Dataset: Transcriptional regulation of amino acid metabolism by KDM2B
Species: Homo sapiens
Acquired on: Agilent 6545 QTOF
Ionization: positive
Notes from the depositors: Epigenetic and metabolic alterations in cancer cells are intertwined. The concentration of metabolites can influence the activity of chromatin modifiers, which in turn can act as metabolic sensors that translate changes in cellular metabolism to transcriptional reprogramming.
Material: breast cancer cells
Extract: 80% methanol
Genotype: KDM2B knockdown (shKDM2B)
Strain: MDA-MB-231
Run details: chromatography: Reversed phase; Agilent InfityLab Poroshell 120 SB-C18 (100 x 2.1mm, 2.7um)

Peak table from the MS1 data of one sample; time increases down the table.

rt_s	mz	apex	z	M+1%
421	640.333	1.7e5	-	-
421	533.446	1.7e5	3	48
422	450.760	4.2e5	1	13
422	232.154	3.4e5	1	13
422	381.204	2.8e5	2	43
423	383.557	5.3e5	3	66
423	574.832	2.6e5	2	70
425	192.101	3.6e5	-	-
425	200.200	1.8e5	-	-
426	353.680	2.7e5	2	43
426	423.252	2.5e5	2	67
427	387.259	2.6e5	1	23
428	149.117	9.5e5	1	8
428	166.143	2.8e5	-	-
429	766.854	5.6e5	2	83
429	507.211	2.8e5	1	27
430	481.240	1.4e5	-	-
431	302.207	1.3e6	1	18
431	721.355	2.2e5	2	78
431	90.092	2.2e5	-	-
431	152.070	1.5e5	-	-
431	540.980	1.5e5	3	100
432	306.190	5.6e5	-	-
432	364.188	3.6e5	1	12
432	601.366	3.2e5	1	35
432	320.206	2.0e5	-	-
432	240.086	2.0e5	-	-
432	138.091	1.9e5	-	-
433	380.185	3.8e5	1	19
433	457.265	3.6e5	1	22
433	278.159	2.9e5	-	-
435	459.254	2.0e5	1	26
436	254.102	3.2e5	-	-
436	650.650	2.1e5	3	129
436	559.311	1.8e5	-	-
436	297.126	1.8e5	-	-
436	143.106	1.6e5	-	-
437	668.341	3.4e5	-	-
437	257.114	2.2e5	-	-
437	890.453	2.0e5	3	121
437	534.875	1.4e5	-	-
438	243.133	4.2e5	-	-
438	668.091	3.3e5	2	87
438	176.093	1.5e5	-	-
438	166.086	1.4e5	-	-
439	601.366	2.7e5	1	28
439	136.021	2.5e5	-	-
440	587.235	3.1e5	1	27
440	91.039	2.7e5	-	-
440	294.919	3.1e5	-	-
445	294.191	6.3e5	1	14
445	402.233	3.5e5	1	17
445	371.227	4.9e5	1	22
445	568.345	1.7e5	2	58
446	416.284	3.3e5	1	19
446	279.169	2.9e5	-	-
446	432.259	2.2e5	-	-
447	314.710	3.5e5	-	-
447	579.792	2.4e5	2	67
447	415.733	1.7e5	-	-
448	376.233	7.1e5	-	-
448	513.013	2.0e5	-	-
448	512.762	1.8e5	2	51
448	344.715	1.6e5	2	29
448	344.206	1.5e5	-	-
448	195.017	1.5e5	-	-
449	377.145	3.5e5	-	-
450	348.201	4.2e5	-	-
450	685.711	2.3e5	3	94
451	300.180	2.5e5	-	-
451	103.131	2.5e5	-	-
451	316.175	1.8e5	-	-
451	201.147	1.8e5	2	21
451	583.751	1.5e5	2	43
452	272.149	3.1e5	-	-
453	149.117	7.5e5	-	-
454	927.877	2.3e5	-	-
454	719.885	2.2e5	2	81
454	927.677	2.0e5	-	-
454	924.476	2.0e5	-	-
454	770.563	1.7e5	2	63
455	924.677	2.2e5	-	-
455	679.494	3.0e5	-	-
455	462.930	1.4e5	3	89
456	792.076	1.2e6	1	3
456	950.687	1.1e6	-	-
456	791.907	1.0e6	3	110
456	679.066	9.3e5	-	-
456	792.409	8.3e5	-	-
456	679.209	8.2e5	-	-
456	949.888	8.2e5	1	90
456	953.690	7.9e5	-	-
456	1187.605	6.4e5	1	14
456	679.351	5.5e5	-	-
456	678.923	5.4e5	-	-
456	791.739	4.9e5	1	51
456	953.889	4.7e5	-	-
456	594.432	3.8e5	-	-
456	594.182	3.7e5	2	37
456	795.076	3.7e5	-	-
456	1187.360	3.7e5	2	135
456	594.559	3.4e5	-	-
456	954.089	3.1e5	-	-
456	681.495	2.9e5	-	-
456	1187.109	2.2e5	-	-
456	596.434	2.1e5	-	-
456	679.638	2.0e5	-	-
456	924.876	1.7e5	-	-
456	925.076	1.5e5	-	-
457	594.309	4.7e5	-	-
457	437.239	4.4e5	1	27
457	1188.110	3.5e5	-	-
457	795.242	2.5e5	-	-
457	954.291	2.2e5	-	-
457	678.780	2.2e5	1	37
458	292.139	1.9e5	-	-
458	390.248	1.4e5	-	-
458	246.133	1.8e5	-	-
459	279.169	1.1e6	1	18
460	353.116	3.8e5	1	19
460	782.865	2.6e5	2	87
461	953.292	1.3e6	-	-
461	953.090	1.2e6	-	-
461	794.412	1.1e6	2	48
461	952.891	1.0e6	-	-
461	953.492	1.0e6	-	-
461	794.243	7.8e5	3	121
461	794.743	5.8e5	-	-
461	681.211	5.6e5	-	-
461	681.068	5.2e5	-	-
461	952.692	3.9e5	-	-
461	596.186	3.3e5	-	-
461	260.185	3.2e5	-	-
461	1191.112	2.8e5	2	76
461	596.061	2.5e5	-	-
461	598.185	2.4e5	-	-
461	595.934	2.3e5	-	-
461	1190.863	2.3e5	2	123
461	596.310	2.0e5	-	-
462	956.490	9.7e5	-	-
462	956.293	8.6e5	1	15
462	956.090	7.6e5	1	24
462	797.078	6.9e5	-	-
462	956.693	6.3e5	-	-
462	680.924	5.6e5	-	-
462	681.354	5.4e5	-	-
462	796.908	4.8e5	3	115
462	797.410	4.4e5	-	-
462	956.890	4.1e5	-	-
462	794.078	3.7e5	-	-
462	680.781	3.5e5	-	-
462	683.353	3.2e5	-	-
462	955.887	3.0e5	-	-
462	683.210	2.7e5	-	-
462	959.295	2.7e5	-	-
462	598.061	2.5e5	-	-
462	683.496	2.5e5	-	-
462	681.638	2.5e5	-	-
462	316.211	2.4e5	1	18
462	959.095	2.4e5	-	-
462	796.743	2.2e5	1	67
462	958.893	2.1e5	1	31
462	683.639	2.1e5	-	-
462	503.280	2.1e5	-	-
462	598.311	1.8e5	-	-
462	959.492	1.7e5	-	-
462	372.221	1.6e5	-	-
462	185.164	1.6e5	-	-
462	683.782	1.5e5	-	-
462	799.412	1.4e5	-	-
463	288.180	5.2e5	-	-
463	257.185	1.8e5	-	-
464	336.191	3.1e5	-	-
465	483.226	6.9e5	1	26
465	581.569	2.0e5	2	70
465	775.091	1.9e5	3	103
465	246.169	1.8e5	-	-
465	590.302	1.4e5	-	-
465	581.821	2.5e5	-	-
465	260.148	2.0e5	-	-
465	155.106	1.9e5	-	-
465	139.075	1.8e5	-	-
465	292.174	1.6e5	-	-
465	586.431	1.4e5	-	-
465	817.250	1.4e5	-	-
466	1130.586	8.9e5	2	153
466	1131.343	8.4e5	-	-
466	647.055	8.3e5	-	-
466	904.471	7.4e5	-	-
466	905.472	7.3e5	-	-
466	646.339	7.0e5	1	19
466	753.894	6.8e5	1	40
466	566.425	3.8e5	-	-
466	980.499	1.9e5	-	-
466	503.378	1.7e5	-	-
467	566.174	1.1e6	-	-
467	565.673	7.3e5	-	-
467	907.873	6.0e5	-	-
467	1130.336	3.8e5	-	-
467	503.266	1.4e5	-	-
